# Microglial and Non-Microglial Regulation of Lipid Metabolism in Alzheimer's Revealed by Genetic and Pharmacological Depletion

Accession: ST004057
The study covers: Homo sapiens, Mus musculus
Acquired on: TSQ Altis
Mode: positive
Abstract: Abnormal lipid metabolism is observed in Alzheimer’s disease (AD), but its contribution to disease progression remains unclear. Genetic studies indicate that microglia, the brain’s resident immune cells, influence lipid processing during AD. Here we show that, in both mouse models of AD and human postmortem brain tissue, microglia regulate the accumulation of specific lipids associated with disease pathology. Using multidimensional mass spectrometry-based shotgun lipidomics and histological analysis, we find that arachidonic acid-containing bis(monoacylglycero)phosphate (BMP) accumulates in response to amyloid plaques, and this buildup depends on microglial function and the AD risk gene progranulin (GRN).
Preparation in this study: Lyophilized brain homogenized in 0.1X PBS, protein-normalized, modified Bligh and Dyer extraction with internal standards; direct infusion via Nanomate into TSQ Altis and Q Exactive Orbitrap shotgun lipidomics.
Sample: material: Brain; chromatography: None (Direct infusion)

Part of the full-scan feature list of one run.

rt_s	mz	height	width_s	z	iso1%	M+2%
32	638.8	8.6e5	3	-	-	-
32	927.3	4.8e5	12	-	-	-
32	934.9	4.7e5	17	-	-	-
32	897.2	4.2e5	5	1	86	-
32	914.3	4.1e5	7	-	-	-
32	967.6	4.0e5	15	-	-	-
33	706.4	1.2e6	15	-	-	-
33	654.1	8.7e5	4	-	-	-
33	917.7	6.1e5	8	-	-	-
33	981.7	3.8e5	26	-	-	-
33	896.8	3.5e5	2	-	-	-
34	957.8	4.2e5	5	-	-	-
34	970.6	3.9e5	19	-	-	-
34	828.5	6.0e5	29	-	-	-
34	845.4	5.2e5	13	-	-	-
34	936.7	4.7e5	11	-	-	-
34	867.1	4.5e5	5	1	68	-
35	944.9	5.1e5	4	-	-	-
35	977.0	3.5e5	7	-	-	-
35	674.4	2.5e6	3	-	-	-
35	760.5	2.4e6	3	1	72	-
35	929.4	5.1e5	4	-	-	-
35	949.5	4.1e5	6	-	-	-
35	952.5	4.0e5	17	-	-	-
35	991.5	3.8e5	18	-	-	-
36	552.8	5.6e5	5	-	-	-
36	937.7	4.1e5	16	1	63	-
36	984.1	3.5e5	6	-	-	-
36	537.2	3.0e6	4	-	-	-
36	745.9	6.0e5	4	-	-	-
36	552.0	5.5e5	5	-	-	-
37	581.3	7.8e5	15	-	-	-
37	948.2	3.6e5	7	-	-	-
37	920.2	3.7e5	11	-	-	-
38	785.3	5.6e5	6	-	-	-
38	801.0	4.7e5	3	-	-	-
38	895.3	4.3e5	6	-	-	-
38	960.2	4.1e5	3	-	-	-
38	895.8	3.5e5	3	-	-	-
38	859.1	4.8e5	5	-	-	-
38	847.8	3.7e5	6	-	-	-
38	873.1	3.6e5	6	-	-	-
39	893.8	4.4e5	9	-	-	-
39	608.3	1.3e6	8	-	-	-
39	880.6	4.3e5	22	-	-	-
39	853.2	3.5e5	5	-	-	-
39	943.2	3.5e5	4	-	-	-
39	873.9	3.5e5	3	-	-	-
40	933.9	4.5e5	5	-	-	-
40	597.6	4.3e5	5	-	-	-
41	713.5	9.1e5	10	-	-	-
41	727.1	5.3e5	7	-	-	-
41	771.2	4.5e5	10	-	-	-
41	871.2	3.7e5	7	-	-	-
42	730.7	4.8e5	5	-	-	-
42	942.6	4.8e5	28	-	-	-
42	980.9	4.1e5	9	-	-	-
42	886.2	3.6e5	3	-	-	-
43	973.9	4.0e5	6	-	-	-
43	899.8	3.5e5	9	-	-	-
44	907.3	5.0e5	5	-	-	-
44	747.9	4.8e5	5	-	-	-
44	803.1	3.9e5	5	-	-	-
44	973.5	4.1e5	17	-	-	-
44	894.6	4.0e5	22	-	-	-
44	833.1	3.9e5	4	-	-	-
45	704.8	7.8e5	2	-	-	-
45	580.6	4.8e5	5	-	-	-
45	891.2	4.0e5	2	-	-	-
45	895.6	3.7e5	6	-	-	-
45	801.7	4.2e5	6	-	-	-
45	844.5	4.2e5	22	-	-	-
46	897.5	4.9e5	17	-	-	-
46	921.6	4.0e5	14	1	74	-
46	845.8	3.7e5	6	-	-	-
46	639.5	5.4e5	13	-	-	-
47	756.5	6.6e5	16	-	-	-
47	773.7	4.8e5	4	-	-	-
47	928.5	4.5e5	15	-	-	-
47	930.7	5.1e5	18	-	-	-
47	879.6	4.6e5	21	-	-	-
47	933.6	4.1e5	10	-	-	-
47	872.4	3.7e5	15	-	-	-
47	908.9	3.5e5	9	-	-	-
48	901.4	4.4e5	11	-	-	-
48	951.5	3.9e5	10	-	-	-
48	868.6	3.9e5	6	-	-	-
48	990.2	3.5e5	2	-	-	-
48	901.6	5.7e5	12	-	-	-
48	886.5	5.6e5	9	-	-	-
48	934.6	5.4e5	11	-	-	-
48	857.4	5.3e5	11	-	-	-
48	843.3	4.3e5	6	-	-	-
48	965.7	3.4e5	9	-	-	-
49	596.9	4.6e5	6	-	-	-
49	853.8	3.8e5	5	-	-	-
49	909.6	3.8e5	13	-	-	-
49	845.1	3.8e5	4	-	-	-
49	842.7	4.2e5	4	-	-	-
49	943.8	4.0e5	7	-	-	-
50	548.4	6.4e5	10	-	-	-
50	856.4	4.6e5	16	-	-	-
50	912.6	4.0e5	28	-	-	-
50	896.9	3.7e5	6	-	-	-
50	776.6	5.2e5	10	-	-	-
50	673.7	3.9e5	4	-	-	-
51	522.4	6.0e5	16	-	-	-
51	984.7	3.8e5	7	-	-	-
51	933.0	3.6e5	8	-	-	-
52	955.1	3.6e5	10	1	83	-
52	845.5	3.6e5	3	-	-	-
52	835.6	4.4e5	8	-	-	-
52	567.9	4.1e5	6	-	-	-
52	873.2	4.1e5	7	-	-	-
52	857.9	4.1e5	5	-	-	-
52	868.6	4.1e5	5	-	-	-
53	555.4	4.5e5	3	-	-	-
54	553.0	4.2e5	4	-	-	-
55	779.2	3.6e5	4	-	-	-
56	548.2	4.6e5	6	-	-	-
56	581.6	4.0e5	6	-	-	-
301	690.2	3.9e5	246	-	-	-
302	747.5	6.0e5	272	-	-	-
302	921.4	5.5e5	256	-	-	-
302	846.4	4.4e5	252	-	-	-
302	959.6	4.0e5	275	-	-	-
302	907.6	3.9e5	254	-	-	-
302	952.2	3.7e5	249	-	-	-
303	627.3	1.1e6	250	-	-	-
303	828.6	9.0e5	5	1	54	-
303	990.7	6.0e5	245	-	-	-
303	915.4	5.3e5	252	-	-	-
303	909.6	4.7e5	250	-	-	-
303	880.8	4.3e5	255	-	-	-
303	897.4	4.3e5	250	-	-	-
303	955.9	3.9e5	3	-	-	-
303	992.6	3.6e5	252	-	-	-
303	869.6	6.1e5	8	-	-	-
303	750.0	5.1e5	10	-	-	-
303	845.4	5.0e5	3	-	-	-
303	899.6	4.6e5	303	-	-	-
303	954.0	3.5e5	247	-	-	-
304	854.2	5.1e5	10	-	-	-
304	827.8	4.4e5	6	-	-	-
304	949.6	3.7e5	249	-	-	-
305	806.7	8.5e5	5	-	-	-
305	932.6	4.8e5	263	-	-	-
305	954.6	4.4e5	16	-	-	-
305	914.7	4.1e5	258	-	-	-
305	779.8	4.1e5	6	-	-	-
305	951.1	4.0e5	6	-	-	-
305	983.7	3.9e5	256	-	-	-
305	976.8	3.6e5	6	-	-	-
305	981.5	3.6e5	270	-	-	-
305	960.7	3.6e5	265	-	-	-
306	979.6	5.0e5	11	-	-	-
306	866.5	4.4e5	251	-	-	-
306	827.0	4.2e5	6	-	-	-
306	860.5	4.1e5	283	-	-	-
306	925.5	4.0e5	254	-	-	-
306	987.7	3.9e5	22	-	-	-
306	900.7	3.9e5	266	-	-	-
306	953.5	3.9e5	38	-	-	-
306	948.8	3.8e5	10	-	-	-
307	997.7	7.0e5	7	1	69	-
307	672.4	6.6e5	9	-	-	-
307	654.5	6.3e5	266	-	-	-
307	820.9	4.3e5	9	-	-	-
307	978.9	3.8e5	8	-	-	-
307	986.5	3.7e5	249	-	-	-
307	894.8	3.5e5	11	-	-	-
307	674.4	6.4e5	309	-	-	-
307	874.6	5.4e5	270	-	-	-
307	961.6	4.8e5	268	-	-	-
307	867.4	4.5e5	56	-	-	-
307	910.9	4.1e5	10	-	-	-
307	977.6	3.7e5	286	-	-	-
307	993.6	3.6e5	314	1	94	-
307	862.3	3.6e5	250	-	-	-
307	937.8	3.6e5	257	-	-	-
308	701.5	1.1e6	262	-	-	-
308	864.4	5.3e5	250	-	-	-
308	837.4	4.4e5	253	-	-	-
308	935.6	3.9e5	275	-	-	-
309	842.5	1.1e6	13	-	-	-
309	948.6	4.0e5	33	-	-	-
309	688.1	3.8e5	13	-	-	-
310	686.5	8.9e5	255	-	-	-
310	687.5	6.5e5	25	-	-	-
310	772.7	6.0e5	6	-	-	-
310	885.6	5.8e5	319	1	82	-
310	824.5	4.9e5	260	-	-	-
310	928.0	4.8e5	13	-	-	-
310	955.1	4.0e5	9	-	-	-
310	877.3	3.9e5	266	-	-	-
310	908.2	3.5e5	10	-	-	-
311	849.5	5.9e5	262	-	-	-
311	964.1	4.6e5	9	-	-	-
311	610.3	4.1e5	38	-	-	-
311	889.4	4.1e5	14	-	-	-
